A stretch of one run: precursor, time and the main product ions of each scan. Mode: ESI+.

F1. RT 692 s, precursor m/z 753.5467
- ++++, 50-100%: 117.095; 424.273; 453.295; 482.317; 511.334; 706.151; 706.487; 706.821; 737.503
- +++, 20-50%: 389.250; 438.289; 447.293; 467.309; 709.470

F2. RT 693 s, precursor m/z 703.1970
- ++++, 50-100%: 117.095; 380.249; 389.252; 409.269; 438.289; 447.294; 467.311; 496.332; 505.335; 525.353; 563.378; 621.420; 679.461
- +++, 20-50%: 438.792

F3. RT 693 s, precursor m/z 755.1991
- ++++, 50-100%: 117.095; 395.254; 424.274; 438.292; 447.293; 453.294; 467.311; 482.317; 496.332; 511.335; 540.358; 706.154; 706.487; 737.503

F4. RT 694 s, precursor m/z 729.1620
- ++++, 50-100%: 706.152; 706.486; 706.821
- +++, 20-50%: 707.153; 725.498; 725.832; 726.167
- ++, 5-20%: 707.491; 726.502; 726.836
- +, 0-5%: 707.828; 711.223

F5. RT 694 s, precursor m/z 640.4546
- ++++, 50-100%: 175.137; 380.251; 402.265; 409.267; 438.289; 447.284; 467.311; 496.338; 496.835; 512.327; 525.356; 554.373; 563.366; 621.416

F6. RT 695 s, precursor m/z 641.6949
- ++++, 50-100%: 431.285; 433.279; 438.295; 447.287; 467.313; 467.807; 496.337; 496.831; 505.323; 518.349; 525.354; 554.375; 639.399
- +++, 20-50%: 409.262

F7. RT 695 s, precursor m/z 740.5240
- ++++, 50-100%: 117.095; 438.292; 460.306; 467.312; 720.831; 721.165; 721.493
- +++, 20-50%: 431.281; 433.281; 447.294; 518.348; 621.421; 679.461; 737.506

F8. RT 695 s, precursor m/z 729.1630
- ++++, 50-100%: 706.153; 706.489; 706.822; 725.833
- +++, 20-50%: 707.155; 725.501; 726.169; 726.505
- ++, 5-20%: 707.492; 726.835
- +, 0-5%: 707.820; 711.467; 725.984; 727.168

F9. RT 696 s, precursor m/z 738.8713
- ++++, 50-100%: 117.096; 175.136; 409.268; 431.282; 438.289; 460.304; 489.327; 496.329; 505.336; 720.828; 735.501; 735.837; 736.174; 736.505

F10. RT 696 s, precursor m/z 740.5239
- ++++, 50-100%: 117.095; 380.250; 402.263; 409.270; 431.283; 438.290; 447.294; 460.304; 467.311; 489.325; 496.333; 505.337; 518.346; 737.504

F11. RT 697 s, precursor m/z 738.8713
- ++++, 50-100%: 117.096; 175.136; 402.260; 409.272; 438.291; 447.295; 467.313; 489.324; 496.332; 505.337
- +++, 20-50%: 621.417; 665.447; 679.460; 735.839

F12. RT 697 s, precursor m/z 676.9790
- ++++, 50-100%: 117.096; 133.091; 504.332; 533.356; 555.362; 584.386; 674.453; 674.701; 674.952; 675.457
- +++, 20-50%: 99.086; 489.325; 512.326; 577.373

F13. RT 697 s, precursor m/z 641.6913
- ++++, 50-100%: 641.683
- ++, 5-20%: 438.286; 447.294; 467.307; 496.332; 525.353; 563.366; 583.893; 621.417; 639.403
- +, 0-5%: 380.245; 418.256; 460.305; 467.819

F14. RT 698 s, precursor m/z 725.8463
- ++++, 50-100%: 706.152; 706.486; 706.821
- +++, 20-50%: 409.268; 438.289; 447.294; 467.310; 707.157
- ++, 5-20%: 380.247; 389.250; 496.330; 525.350; 621.419; 679.460

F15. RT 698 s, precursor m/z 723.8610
- ++++, 50-100%: 720.826; 721.161; 721.496
- +++, 20-50%: 706.152; 706.487; 721.830
- ++, 5-20%: 117.095; 409.268; 438.290; 447.293; 467.309; 563.377; 679.458; 706.818

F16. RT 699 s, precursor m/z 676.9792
- ++++, 50-100%: 117.096; 175.136; 380.247; 409.269; 431.273; 432.276; 467.307; 525.345; 526.342; 555.359; 674.448; 674.702; 674.953; 675.444

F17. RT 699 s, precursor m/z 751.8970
- ++++, 50-100%: 117.095; 175.136; 424.273; 438.289; 453.294; 467.309; 482.315; 511.337; 679.460; 725.834; 726.166; 737.502
- +++, 20-50%: 496.330; 540.358

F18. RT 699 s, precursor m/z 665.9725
- ++++, 50-100%: 226.955; 663.440; 663.690; 663.951; 664.194
- +++, 20-50%: 439.281; 468.301; 504.830; 505.337; 525.351; 533.351; 548.355; 555.361; 664.443

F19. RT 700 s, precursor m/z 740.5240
- ++++, 50-100%: 117.095; 402.261; 409.269; 431.281; 438.289; 447.293; 460.301; 467.309; 489.322; 496.331; 518.344; 679.459; 723.486; 737.503

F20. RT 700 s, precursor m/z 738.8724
- ++++, 50-100%: 117.095; 175.135; 402.260; 409.271; 431.279; 438.291; 447.293; 460.302; 467.310; 489.321; 496.331; 505.335; 679.459; 723.484

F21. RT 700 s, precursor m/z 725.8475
- ++++, 50-100%: 389.252; 409.268; 438.289; 447.293; 467.308; 496.331; 505.334; 525.350; 563.374; 621.416; 679.459; 706.150; 706.485; 706.820

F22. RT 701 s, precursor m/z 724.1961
- ++++, 50-100%: 117.095; 409.267; 438.290; 447.294; 467.309; 496.332; 505.336; 525.353; 563.376; 679.458; 706.150; 720.826; 721.159; 721.497

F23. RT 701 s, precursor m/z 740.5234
- ++++, 50-100%: 117.095; 402.263; 409.268; 431.280; 433.278; 438.290; 447.294; 460.301; 467.310; 489.324; 496.330; 679.462; 723.485; 737.503

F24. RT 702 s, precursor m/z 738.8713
- ++++, 50-100%: 117.095; 175.137; 431.280; 438.290; 447.295; 460.302; 467.312; 489.322; 496.332; 518.345; 563.376; 621.419; 723.488; 736.742

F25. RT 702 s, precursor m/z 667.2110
- ++++, 50-100%: 117.095; 226.955; 409.269; 417.265; 438.284; 446.288; 468.302; 475.305; 482.314; 511.332; 526.342; 533.350; 554.378; 562.371

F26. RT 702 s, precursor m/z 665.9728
- ++++, 50-100%: 87.048; 117.095; 226.953; 446.285; 447.293; 475.304; 496.327; 511.338; 562.370; 663.438
- +++, 20-50%: 410.263; 504.330; 583.388; 663.694

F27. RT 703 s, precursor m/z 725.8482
- ++++, 50-100%: 725.837
- ++, 5-20%: 389.255; 409.271; 438.293; 447.297; 467.313; 496.333; 505.337; 525.355; 563.378; 621.421; 679.465
- +, 0-5%: 117.095; 380.250

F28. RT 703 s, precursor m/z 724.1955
- ++++, 50-100%: 117.096; 175.138; 380.251; 389.255; 409.272; 438.293; 447.297; 467.313; 496.335; 505.338; 525.355; 563.381; 621.422; 679.466

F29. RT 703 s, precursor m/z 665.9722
- ++++, 50-100%: 226.957; 409.268; 446.293; 663.446; 663.949; 665.964
- +++, 20-50%: 117.096; 175.139; 453.301; 460.300; 475.307; 496.335; 511.338; 612.413

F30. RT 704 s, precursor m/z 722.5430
- ++++, 50-100%: 117.096; 380.250; 389.254; 409.272; 438.293; 447.296; 467.312; 496.334; 505.339; 525.355; 554.377; 563.381; 621.422; 679.464

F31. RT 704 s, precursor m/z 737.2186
- ++++, 50-100%: 117.095; 409.270; 431.286; 438.294; 447.296; 460.305; 467.314; 489.325; 496.335; 518.348; 525.354; 665.448; 679.466; 723.492

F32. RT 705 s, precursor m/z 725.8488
- ++++, 50-100%: 117.096; 389.255; 409.271; 438.292; 447.296; 467.313; 496.334; 505.338; 525.354; 563.381; 621.421; 679.465
- +++, 20-50%: 380.250; 467.816

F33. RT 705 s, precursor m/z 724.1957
- ++++, 50-100%: 117.096; 380.250; 389.256; 409.271; 438.292; 447.296; 467.313; 496.336; 505.338; 525.355; 563.381; 621.422; 679.465
- +++, 20-50%: 175.137

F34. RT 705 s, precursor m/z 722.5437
- ++++, 50-100%: 380.251; 389.255; 409.272; 438.292; 447.297; 467.313; 496.334; 505.338; 525.355; 563.379; 621.422; 679.464
- +++, 20-50%: 438.795; 554.375

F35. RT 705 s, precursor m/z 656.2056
- ++++, 50-100%: 117.097; 403.252; 424.277; 432.271; 438.289; 482.321; 496.333; 497.327; 504.328; 511.341; 518.338; 540.365; 555.369; 652.951

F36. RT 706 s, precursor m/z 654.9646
- ++++, 50-100%: 226.953; 432.273; 438.288; 446.289; 447.295; 453.297; 475.311; 482.320; 505.331; 511.341; 540.365; 577.380; 652.432; 652.685

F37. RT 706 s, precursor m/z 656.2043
- ++++, 50-100%: 117.094; 409.270; 417.267; 424.273; 431.279; 447.286; 461.291; 467.313; 475.307; 482.318; 504.329; 511.337; 540.354; 652.691

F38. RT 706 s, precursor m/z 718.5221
- ++++, 50-100%: 117.095; 175.136; 389.250; 409.269; 438.289; 447.293; 467.311; 496.331; 505.334; 563.377; 621.418; 679.458
- +++, 20-50%: 525.352; 714.976

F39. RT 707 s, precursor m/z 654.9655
- ++++, 50-100%: 115.079; 133.090; 175.136; 409.264; 417.259; 438.285; 447.284; 504.325; 511.337; 547.367; 598.396; 621.411; 651.437; 652.444

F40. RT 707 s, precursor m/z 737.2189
- ++++, 50-100%: 117.095; 175.136; 402.261; 409.270; 431.281; 433.280; 438.290; 447.293; 460.302; 467.311; 489.323; 496.331; 518.345; 679.459

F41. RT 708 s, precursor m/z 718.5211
- ++++, 50-100%: 117.095; 175.136; 380.248; 389.251; 409.268; 438.289; 447.293; 467.310; 496.331; 505.335; 525.352; 563.376; 621.416; 679.458

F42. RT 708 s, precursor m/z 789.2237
- ++++, 50-100%: 99.085; 117.095; 175.135; 417.263; 438.292; 446.285; 447.293; 467.312; 475.307; 533.350; 725.498; 725.829; 740.170; 740.513

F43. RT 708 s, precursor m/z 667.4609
- ++++, 50-100%: 438.290; 665.956
- +++, 20-50%: 226.954; 409.269; 438.789; 447.295; 467.307; 467.811; 489.325; 496.333; 525.354; 554.372; 554.872; 583.393

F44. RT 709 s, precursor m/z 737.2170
- ++++, 50-100%: 117.095; 402.260; 409.267; 431.280; 438.288; 447.293; 460.300; 467.311; 489.321; 505.337; 525.352; 547.364; 621.419; 679.455

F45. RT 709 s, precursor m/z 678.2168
- ++++, 50-100%: 409.268; 438.288; 467.309; 496.330; 525.352; 547.362; 554.373; 554.869; 665.431; 675.452
- +++, 20-50%: 117.095; 409.772; 447.291; 607.401

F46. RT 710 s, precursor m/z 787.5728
- ++++, 50-100%: 117.095; 175.137; 388.246; 409.270; 417.267; 447.291; 467.312; 475.309; 740.510
- +++, 20-50%: 157.124; 438.292; 562.376; 563.372; 679.463

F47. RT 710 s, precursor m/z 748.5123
- ++++, 50-100%: 725.501; 725.833; 726.169
- +++, 20-50%: 726.504
- ++, 5-20%: 726.836; 727.175; 744.843; 745.181; 745.514; 745.844
- +, 0-5%: 746.180; 746.508

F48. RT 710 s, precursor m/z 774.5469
- ++++, 50-100%: 725.501; 725.832; 726.165
- +++, 20-50%: 424.272; 438.291; 453.295; 467.310; 482.316; 496.334; 511.334; 540.358; 563.377; 621.419; 737.505

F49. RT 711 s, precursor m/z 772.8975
- ++++, 50-100%: 725.500; 725.832; 726.170
- +++, 20-50%: 186.128; 409.271; 419.261; 424.278; 438.292; 447.296; 453.297; 467.311; 482.315; 540.358; 726.500

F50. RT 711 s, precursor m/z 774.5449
- ++++, 50-100%: 453.293; 482.314; 725.497; 725.833; 726.164
- +++, 20-50%: 117.095; 438.289; 447.291; 467.307; 496.332; 511.336; 525.352; 540.358; 679.460

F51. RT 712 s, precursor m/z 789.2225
- ++++, 50-100%: 117.095; 175.137; 409.269; 438.287; 446.285; 467.309; 475.306; 504.326; 505.338; 562.367; 725.498; 725.833; 737.502; 753.490

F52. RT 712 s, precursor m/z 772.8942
- ++++, 50-100%: 725.497; 725.830; 726.168
- +++, 20-50%: 117.095; 395.253; 409.266; 424.274; 438.289; 453.295; 467.312; 482.312; 621.420; 726.501; 737.498

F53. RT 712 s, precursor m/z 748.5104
- ++++, 50-100%: 725.497; 725.833; 726.166
- +++, 20-50%: 726.501; 744.844; 745.178; 745.512
- ++, 5-20%: 726.836; 727.169; 745.849; 746.178
- +, 0-5%: 727.498; 744.504; 746.502

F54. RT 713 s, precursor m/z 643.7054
- ++++, 50-100%: 117.093; 409.267; 438.288; 482.308; 483.311; 489.326; 496.828; 504.322; 570.370; 583.404; 640.409; 640.913; 641.408
- +++, 20-50%: 175.136

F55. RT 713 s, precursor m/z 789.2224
- ++++, 50-100%: 117.095; 409.267; 417.265; 446.289; 467.310; 475.304; 496.327; 505.332; 533.347; 562.371; 621.416; 679.458; 725.494; 725.833

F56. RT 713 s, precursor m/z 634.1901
- ++++, 50-100%: 226.954
- +++, 20-50%: 158.967; 482.318; 519.328; 631.404; 632.406
- ++, 5-20%: 389.250; 409.266; 431.281; 460.298; 467.304; 505.336; 526.346; 540.860

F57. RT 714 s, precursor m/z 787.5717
- ++++, 50-100%: 117.095; 175.135; 389.251; 409.268; 447.292; 467.306; 504.326; 505.329; 533.352; 562.364; 621.415; 725.491; 725.835; 737.503

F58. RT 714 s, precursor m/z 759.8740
- ++++, 50-100%: 117.094; 438.290; 460.299; 467.310; 740.172; 740.509; 740.842
- +++, 20-50%: 402.260; 431.277; 447.294; 496.331; 505.331; 679.460; 723.485

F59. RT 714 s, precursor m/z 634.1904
- ++++, 50-100%: 158.967; 226.953; 631.403
- +++, 20-50%: 438.285; 446.286; 461.287; 482.316; 496.327; 518.342; 632.394
- ++, 5-20%: 409.267; 424.272; 525.351; 591.398

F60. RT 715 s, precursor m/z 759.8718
- ++++, 50-100%: 117.095; 175.136; 402.258; 431.280; 438.289; 460.302; 467.309; 489.324; 505.332; 518.341; 525.351; 737.497; 740.170; 740.506

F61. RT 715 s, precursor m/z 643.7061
- ++++, 50-100%: 409.266; 409.770; 438.291; 454.282; 467.312; 490.311; 496.328; 525.347; 640.411; 640.906; 641.419
- +++, 20-50%: 380.246; 547.369; 554.372

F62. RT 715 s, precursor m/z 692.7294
- ++++, 50-100%: 87.048; 117.094; 175.137; 216.926; 226.953; 403.250; 446.283; 525.351; 554.376; 689.206; 689.459; 689.705
- +++, 20-50%: 133.089; 548.354

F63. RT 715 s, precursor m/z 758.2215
- ++++, 50-100%: 117.095; 175.135; 233.178; 389.251; 431.281; 438.289; 447.290; 460.301; 467.312; 489.324; 547.361; 665.446; 740.171; 755.187

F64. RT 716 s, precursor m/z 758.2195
- ++++, 50-100%: 117.095; 175.136; 389.250; 402.262; 409.270; 431.279; 438.287; 460.304; 467.308; 489.318; 518.343; 563.375; 679.462; 737.503

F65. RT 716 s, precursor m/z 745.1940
- ++++, 50-100%: 725.497; 725.831; 726.167
- +++, 20-50%: 726.496
- ++, 5-20%: 380.247; 389.251; 409.267; 438.289; 447.292; 467.310; 496.330; 525.352; 679.456; 737.503

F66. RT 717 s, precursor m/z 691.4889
- ++++, 50-100%: 87.049; 133.087; 175.138; 409.268; 410.259; 417.264; 439.279; 496.331; 504.324; 505.323; 533.349; 679.451; 689.211; 689.454

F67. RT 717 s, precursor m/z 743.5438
- ++++, 50-100%: 725.495; 725.832; 740.174; 740.508; 740.842
- +++, 20-50%: 726.165; 741.179
- ++, 5-20%: 117.094; 409.269; 438.290; 447.292; 467.311; 496.332; 741.507

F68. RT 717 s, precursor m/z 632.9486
- ++++, 50-100%: 158.967; 226.952; 525.347; 577.371; 631.401
- +++, 20-50%: 403.249; 409.269; 438.284; 460.307; 467.308; 496.331; 518.346; 519.337; 569.379

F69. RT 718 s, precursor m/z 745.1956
- ++++, 50-100%: 725.495; 725.834; 726.168
- +++, 20-50%: 409.269; 438.289; 467.309; 496.331; 726.501
- ++, 5-20%: 380.249; 447.294; 554.374; 621.419; 679.456; 737.500

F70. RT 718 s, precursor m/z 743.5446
- ++++, 50-100%: 725.497; 725.833; 740.174; 740.508
- +++, 20-50%: 409.268; 438.290; 447.292; 467.308; 496.330; 679.460; 726.166; 740.844; 741.178
- ++, 5-20%: 737.502

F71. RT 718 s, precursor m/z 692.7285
- ++++, 50-100%: 117.095; 175.135; 226.952; 417.261; 438.287; 496.331; 511.334; 526.344; 555.367; 563.367; 620.416; 689.463
- +++, 20-50%: 389.250; 598.401

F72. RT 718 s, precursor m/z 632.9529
- ++++, 50-100%: 158.966; 226.953; 467.309; 631.410
- +++, 20-50%: 117.094; 380.246; 409.267; 431.280; 447.294; 461.295; 496.329; 496.826; 525.345; 554.368

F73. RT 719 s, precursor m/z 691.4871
- ++++, 50-100%: 117.095; 175.137; 226.952; 381.237; 409.269; 410.256; 424.277; 438.292; 447.287; 475.311; 591.386; 670.960; 671.445; 689.445

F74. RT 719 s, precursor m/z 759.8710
- ++++, 50-100%: 117.094; 402.260; 409.269; 431.280; 438.289; 447.292; 460.300; 467.307; 489.322; 496.329; 518.344; 525.352; 679.455; 737.499

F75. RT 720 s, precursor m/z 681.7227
- ++++, 50-100%: 117.096; 133.090; 374.229; 417.260; 439.279; 446.289; 453.303; 475.307; 497.321; 504.332; 627.415; 678.192; 678.451; 679.454

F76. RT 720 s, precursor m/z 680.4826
- ++++, 50-100%: 677.409; 677.460; 678.197; 678.422
- +++, 20-50%: 410.256; 417.265; 431.278; 446.292; 461.295; 504.331; 577.381; 606.399; 677.212; 677.956

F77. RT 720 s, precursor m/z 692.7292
- ++++, 50-100%: 117.094; 157.128; 175.135; 417.265; 439.287; 453.290; 475.309; 496.327; 505.323; 525.347; 533.348; 534.340; 554.374; 612.410

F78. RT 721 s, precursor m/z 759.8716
- ++++, 50-100%: 117.094; 402.260; 409.270; 431.281; 433.280; 438.290; 447.294; 460.304; 467.309; 489.323; 496.333; 518.345; 547.366; 737.503

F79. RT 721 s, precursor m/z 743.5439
- ++++, 50-100%: 117.095; 389.251; 409.270; 438.289; 447.295; 467.311; 496.332; 505.334; 525.353; 563.377; 621.418; 679.459; 737.504; 740.506

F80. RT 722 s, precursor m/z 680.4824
- ++++, 50-100%: 677.413
- +++, 20-50%: 89.064; 133.091; 388.245; 410.257; 417.263; 460.300; 511.341; 533.349; 555.367; 569.373; 677.212; 678.206; 678.455

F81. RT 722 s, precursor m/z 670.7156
- ++++, 50-100%: 403.252; 446.285; 468.302; 497.321; 533.353; 667.203; 667.444; 667.698
- +++, 20-50%: 388.248; 417.267; 555.365; 569.381; 591.394; 667.956

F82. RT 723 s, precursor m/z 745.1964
- ++++, 50-100%: 117.095; 380.248; 409.269; 438.290; 447.295; 467.312; 496.333; 505.337; 525.351; 554.374; 621.420; 679.461; 737.504
- +++, 20-50%: 563.380

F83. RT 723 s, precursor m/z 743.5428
- ++++, 50-100%: 117.095; 380.249; 389.253; 409.270; 438.291; 447.294; 467.312; 496.332; 505.338; 525.354; 621.420; 679.462; 737.504; 740.503

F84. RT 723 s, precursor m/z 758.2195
- ++++, 50-100%: 117.095; 175.137; 402.262; 409.268; 431.282; 438.291; 447.296; 460.305; 467.311; 489.324; 496.333; 518.346; 723.488; 737.503

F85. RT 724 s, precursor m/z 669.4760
- ++++, 50-100%: 665.955; 666.208; 666.457; 666.708
- +++, 20-50%: 117.096; 226.956; 496.331; 666.950; 667.200; 667.444; 667.697
- ++, 5-20%: 533.346; 548.359; 555.367

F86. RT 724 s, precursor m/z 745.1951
- ++++, 50-100%: 117.095; 380.247; 389.251; 409.269; 438.290; 447.294; 467.311; 496.330; 505.337; 525.352; 621.421; 679.461; 737.502
- +++, 20-50%: 438.792

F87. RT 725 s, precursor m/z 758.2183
- ++++, 50-100%: 117.095; 175.136; 409.269; 431.282; 438.288; 447.294; 460.304; 467.312; 489.325; 496.331; 518.346; 621.416; 679.462; 737.501

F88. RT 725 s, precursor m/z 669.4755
- ++++, 50-100%: 665.957; 666.207; 666.455; 666.712
- +++, 20-50%: 226.952; 410.262; 468.304; 475.311; 497.319; 504.327; 562.369; 666.955; 667.203; 667.452

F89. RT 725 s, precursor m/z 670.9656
- ++++, 50-100%: 117.095; 157.128; 395.254; 417.266; 439.282; 475.303; 482.314; 511.334; 540.364; 562.374; 667.444; 669.436
- +++, 20-50%: 453.296; 497.325

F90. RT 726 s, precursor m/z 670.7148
- ++++, 50-100%: 117.094; 175.136; 417.264; 424.273; 446.287; 453.297; 468.298; 482.317; 497.322; 511.340; 525.846; 533.343; 562.366; 667.447

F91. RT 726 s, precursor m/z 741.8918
- ++++, 50-100%: 389.253; 409.270; 438.290; 447.294; 467.312; 496.332; 505.336; 525.353; 554.373; 621.420; 679.463; 737.503
- +++, 20-50%: 175.137; 563.378

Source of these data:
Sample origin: Mus musculus
Mass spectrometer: impact
Run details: health: healthy; time: day 10 post-infection; method: LC-MS C18 positive ESI, maXis Impact; infection phase: post; extract: 50% methanol; material: feces; treatment: uninfected control; latitude and longitude as deposited: 32.84 N, 117.26 W
Keywords: Chagas, fecal, Trypanosoma cruzi
